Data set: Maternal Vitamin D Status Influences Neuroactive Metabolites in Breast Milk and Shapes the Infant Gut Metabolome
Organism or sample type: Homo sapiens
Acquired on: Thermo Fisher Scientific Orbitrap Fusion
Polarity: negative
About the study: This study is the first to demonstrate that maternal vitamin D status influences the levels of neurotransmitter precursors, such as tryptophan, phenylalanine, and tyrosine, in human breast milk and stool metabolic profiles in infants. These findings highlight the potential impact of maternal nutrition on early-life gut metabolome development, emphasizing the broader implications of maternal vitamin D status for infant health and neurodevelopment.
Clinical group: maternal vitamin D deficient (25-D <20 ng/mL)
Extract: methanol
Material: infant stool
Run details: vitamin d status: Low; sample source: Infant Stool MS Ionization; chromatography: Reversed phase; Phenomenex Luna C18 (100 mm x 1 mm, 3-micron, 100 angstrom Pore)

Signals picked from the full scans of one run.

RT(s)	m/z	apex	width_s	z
1543	362.9832	2.8e4	6	-
1543	146.9386	1.6e4	92	-
1544	115.9206	8.4e4	8	-
1544	202.0714	1.9e4	8	-
1545	112.9856	7.8e4	5	-
1547	100.9335	6.2e4	2	-
1549	362.9558	2.8e4	10	-
1549	100.9335	6.7e4	3	-
1551	362.9826	2.7e4	5	-
1553	231.9317	2.8e4	120	-
1553	144.9234	9.3e4	12	-
1553	117.9286	5.6e4	12	-
1553	118.9268	1.8e4	47	-
1554	114.9340	2.4e4	27	-
1555	100.9335	6.2e4	6	-
1556	144.0666	4.0e4	14	-
1557	115.9207	8.8e4	4	-
1557	318.9904	1.7e4	13	-
1558	144.9234	8.9e4	5	-
1558	100.9335	6.3e4	3	-
1558	144.0666	3.6e4	5	-
1558	362.9555	2.8e4	5	-
1558	132.9234	3.7e4	8	-
1561	362.9825	2.8e4	21	-
1561	117.9286	5.6e4	4	-
1562	112.9855	8.1e4	11	-
1562	318.9683	2.2e4	20	-
1564	115.9206	9.2e4	8	-
1564	144.0666	3.4e4	5	-
1564	487.2371	2.8e4	21	1
1565	100.9335	6.6e4	6	-
1566	362.9557	3.5e4	15	-
1566	132.9234	3.4e4	12	-
1567	112.9855	8.5e4	15	-
1567	100.9335	7.1e4	2	-
1568	117.9286	5.4e4	5	-
1568	318.9685	2.1e4	11	-
1568	313.2747	6.6e4	10	1
1569	351.2024	7.7e4	63	1
1569	114.9340	2.3e4	6	-
1570	100.9335	7.3e4	9	-
1572	145.0506	1.8e4	19	-
1572	117.9286	5.6e4	5	-
1574	115.9206	9.1e4	2	-
1574	362.9828	3.2e4	12	-
1574	318.9906	1.8e4	4	-
1577	117.9286	4.9e4	2	-
1577	144.9234	1.0e5	20	-
1577	132.9234	4.1e4	12	-
1579	117.9286	5.2e4	4	-
1579	144.0666	3.6e4	88	-
1579	362.9559	3.3e4	19	-
1579	473.2825	2.5e4	14	-
1579	547.3489	2.1e4	6	1
1579	134.8946	1.7e4	3	-
1579	520.3935	2.4e4	30	-
1579	576.9556	2.0e4	7	-
1579	318.9904	2.0e4	19	-
1579	413.2001	1.8e4	24	-
1580	114.9340	2.5e4	30	-
1580	318.9686	2.0e4	10	-
1580	144.9234	1.1e5	6	-
1580	100.9335	7.8e4	8	-
1580	112.9857	7.4e4	4	-
1580	362.9828	3.1e4	9	-
1582	115.9206	1.0e5	6	-
1584	117.9286	5.2e4	6	-
1584	145.0506	1.8e4	23	-
1586	115.9206	9.7e4	8	-
1587	417.2855	3.1e4	10	1
1587	362.9823	3.1e4	15	-
1588	132.9234	3.5e4	3	-
1588	144.9918	1.7e4	47	-
1589	144.9234	1.1e5	14	-
1589	100.9335	7.8e4	4	-
1590	318.9686	1.9e4	17	-
1591	115.9206	1.0e5	5	-
1591	117.9286	5.0e4	4	-
1593	117.0192	2.6e4	8	-
1593	519.3907	6.9e4	50	-
1593	312.2543	2.9e4	7	1
1593	100.9335	8.2e4	10	-
1593	117.9286	4.9e4	6	-
1595	112.9855	8.2e4	16	-
1595	318.9683	2.0e4	16	-
1595	115.9206	1.0e5	4	-
1597	115.9206	1.1e5	2	-
1600	117.9286	4.4e4	3	-
1601	115.9206	1.1e5	3	-
1601	112.9855	7.9e4	3	-
1603	117.9286	4.9e4	3	-
1603	144.9234	1.0e5	4	-
1603	100.9335	8.4e4	8	-
1603	362.9799	3.0e4	5	-
1604	112.9855	7.5e4	8	-
1604	132.9234	3.8e4	7	-
1605	617.4816	7.2e4	11	-
1606	117.9286	4.8e4	2	-
1606	362.9828	3.8e4	35	-
1609	117.9286	4.7e4	4	-
1609	362.9553	3.9e4	14	-
1609	318.9685	2.4e4	4	-
1611	115.9206	1.2e5	2	-
1611	144.9234	9.7e4	3	-
1611	362.9799	3.7e4	6	-
1611	318.9883	1.8e4	2	-
1611	325.1839	2.4e4	19	-
1611	618.4841	3.2e4	8	-
1613	318.9683	2.5e4	10	-
1613	271.2280	3.6e4	10	-
1613	318.9905	2.4e4	31	-
1614	115.9206	1.1e5	7	-
1614	100.9335	8.3e4	6	-
1614	132.9234	4.1e4	5	-
1614	117.0192	3.2e4	51	-
1615	117.9286	4.4e4	5	-
1615	112.9855	7.2e4	12	1
1616	100.9335	6.4e4	3	-
1617	115.9207	9.7e4	2	-
1618	115.9206	1.0e5	1	-
1618	362.9554	3.9e4	11	-
1619	117.9284	4.7e4	6	-
1619	115.9206	1.0e5	4	-
1620	114.9340	1.8e4	21	-
1620	144.9234	1.2e5	4	-
1620	134.8946	2.7e4	8	-
1622	327.2901	2.7e4	5	-
1622	443.3013	1.3e5	8	1
1622	362.9558	4.5e4	7	-
1622	318.9685	2.6e4	10	-
1622	375.2931	1.8e4	5	1
1623	100.9335	7.5e4	7	-
1623	115.9206	1.1e5	3	-
1626	112.9855	6.8e4	6	-
1626	117.9286	4.0e4	4	-
1628	362.9832	3.7e4	6	-
1628	362.9560	3.6e4	7	-
1628	162.9824	3.1e4	71	-
1629	115.9206	1.1e5	6	-
1629	144.9234	1.1e5	9	-
1629	112.9855	7.1e4	13	1
1631	318.9683	1.9e4	5	-
1632	117.9286	3.6e4	4	-
1634	115.9206	1.2e5	5	-
1635	318.9681	2.4e4	7	-
1638	132.9234	4.3e4	28	-
1638	362.9799	2.9e4	3	-
1639	318.9687	2.5e4	7	-
1639	362.9554	4.7e4	19	-
1640	158.0823	7.1e4	48	-
1640	362.9826	4.4e4	20	-
1640	327.2901	4.4e4	7	1
1640	318.9903	2.3e4	29	-
1641	362.9569	3.8e4	4	-
1643	115.9206	1.3e5	7	-
1643	318.9691	2.3e4	9	-
1648	202.0715	2.0e4	6	-
1648	144.9234	1.0e5	10	-
1648	100.9335	7.9e4	6	-
1650	115.9206	1.1e5	11	-
1650	132.9234	4.2e4	7	-
1650	362.9822	3.7e4	7	-
1653	100.9335	8.6e4	6	-
1653	112.9855	6.1e4	9	1
1654	318.9686	2.7e4	13	-
1655	132.9234	4.4e4	5	-
1655	112.9855	5.9e4	5	-
1655	362.9831	5.1e4	7	-
1655	202.0843	1.8e4	9	-
1656	318.9903	2.4e4	17	-
1657	144.9234	1.1e5	10	-
1657	362.9559	5.1e4	16	-
1659	132.9234	4.5e4	10	-
1659	115.9206	1.2e5	7	-
1661	144.9234	1.1e5	4	-
1661	362.9827	4.6e4	7	-
1662	202.0711	1.7e4	7	-
1663	617.4816	5.3e4	7	-
1663	318.9904	2.8e4	7	-
1664	100.9336	5.2e4	2	-
1664	318.9684	2.9e4	10	-
1664	362.9827	4.3e4	11	-
1664	115.9206	1.3e5	5	-
1666	318.9684	3.0e4	6	-
1666	144.9234	1.2e5	4	-
1666	100.9335	9.1e4	13	-
1666	112.9855	6.0e4	3	-
1666	362.9556	5.2e4	10	-
1666	132.9234	4.1e4	6	-
1666	144.0666	2.9e4	64	-
1668	112.9855	5.5e4	5	-
1670	117.9286	3.2e4	12	-
1670	318.9687	3.4e4	9	-
1671	362.9559	5.3e4	14	-
1674	112.9855	6.0e4	5	1
1674	117.9286	2.9e4	3	-
1675	132.9234	4.2e4	2	-
1676	115.9206	1.3e5	5	-
1676	362.9828	5.1e4	9	-
1677	132.9234	4.4e4	3	-
